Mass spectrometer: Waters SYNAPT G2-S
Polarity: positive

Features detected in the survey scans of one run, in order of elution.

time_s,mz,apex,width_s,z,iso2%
738,918.6970,1.0e3,110,-,-
738,961.7372,4.7e2,25,-,-
738,968.7141,4.5e2,14,-,-
738,901.8368,4.0e2,23,-,-
738,902.6777,3.5e2,27,-,-
738,915.7358,3.5e2,32,-,-
738,894.7711,3.4e2,14,-,-
738,98.0702,3.2e2,14,-,-
740,618.5119,1.2e3,117,-,-
740,956.7667,9.8e2,29,-,-
740,909.6804,9.3e2,19,-,-
740,535.4671,8.1e2,25,-,-
740,901.6859,6.7e2,48,-,-
740,620.5276,5.9e2,48,-,-
740,731.4551,5.2e2,119,-,-
740,167.0917,3.6e2,27,-,-
743,190.1070,1.3e3,137,-,-
743,874.8128,1.1e3,65,-,-
743,911.6938,6.5e2,19,-,-
743,928.7275,5.7e2,29,-,-
743,873.7058,4.3e2,65,-,-
743,629.4716,3.7e2,48,-,-
743,287.0790,3.6e2,14,-,-
745,939.7501,1.2e3,31,-,-
745,970.7268,1.1e3,59,-,-
745,954.7503,8.4e2,70,-,-
745,953.7567,7.0e2,17,-,-
745,940.7665,6.5e2,13,-,-
745,892.6867,5.2e2,90,-,-
745,987.7652,3.7e2,29,-,-
745,930.7028,3.1e2,34,-,-
745,162.1013,3.1e2,17,-,-
747,882.7975,1.1e3,94,-,-
747,518.4880,1.1e3,9,-,-
747,932.7618,7.0e2,46,-,-
747,467.3683,5.9e2,73,-,-
747,962.7031,4.8e2,17,1,-
747,977.7148,3.5e2,19,-,-
747,181.1425,3.0e2,23,-,-
747,984.6923,2.8e2,36,-,-
